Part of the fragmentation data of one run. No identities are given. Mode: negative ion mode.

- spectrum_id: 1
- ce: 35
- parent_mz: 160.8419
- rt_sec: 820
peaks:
52.941  43
76.278  49
82.394  47
84.452  49
160.842  100
END

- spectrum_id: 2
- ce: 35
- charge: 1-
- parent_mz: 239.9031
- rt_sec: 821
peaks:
61.072  91
61.221  81
63.300  78
83.357  74
90.184  87
105.618  89
114.405  75
118.300  100
126.966  99
143.110  77
144.751  75
154.631  82
159.510  84
END

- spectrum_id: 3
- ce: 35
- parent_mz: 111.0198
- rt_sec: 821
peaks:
65.061  47
65.285  54
65.324  47
69.363  52
78.441  47
78.959  100
81.465  48
83.219  44
84.587  46
111.020  63
END

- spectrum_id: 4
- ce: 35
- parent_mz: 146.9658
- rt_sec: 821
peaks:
61.988  100
END

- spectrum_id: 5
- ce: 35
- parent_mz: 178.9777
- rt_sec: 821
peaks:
90.998  93
94.993  5
134.988  100
158.053  4
178.977  11
END

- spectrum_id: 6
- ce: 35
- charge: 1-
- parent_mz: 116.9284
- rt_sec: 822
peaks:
73.029  20
99.926  100
113.915  5
116.928  79
END

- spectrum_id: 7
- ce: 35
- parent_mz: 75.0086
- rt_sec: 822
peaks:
51.405  14
52.202  15
52.473  16
54.717  13
55.995  13
60.074  16
64.310  16
75.008  100
END

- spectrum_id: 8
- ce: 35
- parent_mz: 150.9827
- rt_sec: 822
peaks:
58.984  35
63.003  64
67.028  31
106.993  100
END

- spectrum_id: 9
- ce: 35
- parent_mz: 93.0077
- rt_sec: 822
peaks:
53.160  86
53.436  86
55.670  100
56.394  92
59.309  81
77.534  93
END

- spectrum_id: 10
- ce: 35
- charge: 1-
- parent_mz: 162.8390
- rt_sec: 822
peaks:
51.003  52
57.032  44
61.988  92
62.983  45
88.956  45
162.839  100
END

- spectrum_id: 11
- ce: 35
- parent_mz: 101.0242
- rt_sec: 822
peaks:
59.025  81
73.174  90
89.876  100
96.302  100
END

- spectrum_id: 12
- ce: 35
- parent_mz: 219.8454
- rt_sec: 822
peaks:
50.614  79
51.346  72
52.318  64
52.735  72
66.629  71
89.719  80
106.993  100
113.214  71
116.230  69
121.263  86
123.497  69
129.867  84
145.710  73
165.715  75
169.192  79
170.569  74
END

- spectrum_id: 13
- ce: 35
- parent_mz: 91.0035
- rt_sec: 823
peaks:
50.608  75
56.243  73
62.257  71
66.622  69
66.706  72
68.021  79
81.933  84
88.059  100
END

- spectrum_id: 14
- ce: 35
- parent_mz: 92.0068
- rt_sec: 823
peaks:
50.376  90
50.775  99
54.893  85
58.676  87
67.675  100
68.101  94
END

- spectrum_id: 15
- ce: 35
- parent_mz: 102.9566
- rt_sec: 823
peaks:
55.888  83
63.988  100
68.573  80
END

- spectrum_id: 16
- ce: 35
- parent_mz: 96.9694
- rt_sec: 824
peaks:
69.907  7
78.959  100
79.957  97
END

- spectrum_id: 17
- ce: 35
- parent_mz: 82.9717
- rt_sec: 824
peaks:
54.926  81
57.718  99
67.455  97
70.520  100
71.041  83
79.065  81
END

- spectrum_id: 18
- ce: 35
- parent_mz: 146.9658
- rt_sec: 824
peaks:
61.988  100
END

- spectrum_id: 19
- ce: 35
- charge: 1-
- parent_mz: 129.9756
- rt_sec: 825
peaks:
61.988  100
END

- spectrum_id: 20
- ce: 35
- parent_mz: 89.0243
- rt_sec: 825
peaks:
50.342  19
50.343  20
52.236  15
57.460  19
58.800  17
60.819  18
62.377  19
62.528  18
65.701  17
68.909  20
75.411  21
89.024  100
END

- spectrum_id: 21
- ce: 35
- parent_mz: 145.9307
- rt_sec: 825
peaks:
50.459  35
50.599  27
55.885  34
59.389  35
59.782  27
61.988  100
63.293  28
66.215  30
87.925  32
97.580  29
END

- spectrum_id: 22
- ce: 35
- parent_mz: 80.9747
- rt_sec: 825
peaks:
50.159  88
51.031  99
53.112  85
65.303  100
66.773  94
END

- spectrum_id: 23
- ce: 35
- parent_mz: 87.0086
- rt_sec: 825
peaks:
50.682  95
53.596  100
72.269  89
END

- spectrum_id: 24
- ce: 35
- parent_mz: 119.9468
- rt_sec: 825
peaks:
50.660  10
51.323  10
52.630  9
61.988  100
62.470  9
69.790  9
73.063  10
82.295  10
83.628  10
END

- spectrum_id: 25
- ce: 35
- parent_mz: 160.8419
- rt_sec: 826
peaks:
89.029  28
104.986  32
111.869  25
160.841  100
END

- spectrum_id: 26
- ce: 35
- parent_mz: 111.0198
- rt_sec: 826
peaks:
53.242  80
59.917  77
62.504  74
69.257  81
69.363  89
78.959  97
83.144  100
89.149  85
103.516  79
END

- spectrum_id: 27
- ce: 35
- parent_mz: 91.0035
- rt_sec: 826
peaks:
51.093  84
52.134  89
54.425  93
70.598  100
71.209  90
74.374  94
81.941  93
87.620  92
END

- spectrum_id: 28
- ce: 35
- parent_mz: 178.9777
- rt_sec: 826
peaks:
90.998  87
94.993  7
134.988  100
178.977  6
END

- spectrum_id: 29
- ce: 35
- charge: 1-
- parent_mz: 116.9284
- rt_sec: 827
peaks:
73.029  22
84.408  6
85.302  5
89.255  7
99.925  100
113.676  8
116.928  94
END

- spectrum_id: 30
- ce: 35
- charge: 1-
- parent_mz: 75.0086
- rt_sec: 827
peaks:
59.830  18
60.977  16
66.522  19
71.472  16
75.009  100
END

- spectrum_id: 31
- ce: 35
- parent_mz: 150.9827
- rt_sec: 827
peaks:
63.003  87
82.993  39
84.876  41
94.992  45
106.993  100
END

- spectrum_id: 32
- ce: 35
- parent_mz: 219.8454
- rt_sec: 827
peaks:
71.381  85
75.451  91
79.787  99
85.544  100
88.974  81
90.802  87
96.592  96
120.681  93
END

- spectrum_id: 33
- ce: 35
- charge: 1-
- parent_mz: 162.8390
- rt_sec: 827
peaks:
66.029  43
79.885  47
104.071  43
118.992  56
162.839  100
END

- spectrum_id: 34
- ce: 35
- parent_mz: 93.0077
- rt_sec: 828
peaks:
65.765  97
77.672  100
79.722  84
83.248  82
87.024  96
END

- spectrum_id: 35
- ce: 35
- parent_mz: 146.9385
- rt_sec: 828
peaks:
61.988  100
END

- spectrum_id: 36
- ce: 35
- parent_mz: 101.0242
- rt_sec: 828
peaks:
52.604  78
53.158  79
54.927  83
57.792  84
62.037  81
72.130  100
83.162  82
87.578  76
END

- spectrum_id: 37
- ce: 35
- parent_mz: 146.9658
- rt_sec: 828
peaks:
61.988  100
END

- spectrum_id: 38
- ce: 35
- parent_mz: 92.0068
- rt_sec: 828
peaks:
52.016  98
52.426  91
52.440  90
56.456  98
60.109  100
70.160  88
END

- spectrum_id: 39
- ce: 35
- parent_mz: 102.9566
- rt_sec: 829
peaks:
70.563  96
71.323  98
81.448  100
100.442  94
END

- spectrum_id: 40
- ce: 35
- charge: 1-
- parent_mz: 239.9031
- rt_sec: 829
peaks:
62.765  28
80.836  31
81.989  29
87.185  31
91.388  31
115.976  31
120.819  30
173.543  100
204.263  32
END

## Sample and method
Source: Vibrio cholerae
Instrument: Thermo Fusion Orbitrap
Study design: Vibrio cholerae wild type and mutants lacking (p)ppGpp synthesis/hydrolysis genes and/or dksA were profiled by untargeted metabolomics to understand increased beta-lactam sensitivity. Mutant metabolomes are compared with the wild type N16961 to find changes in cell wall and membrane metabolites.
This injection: material: bacterial cells; strain: N16961 background; method: rp neg; factor: mutanat; sample source: Bacterial origin
Study: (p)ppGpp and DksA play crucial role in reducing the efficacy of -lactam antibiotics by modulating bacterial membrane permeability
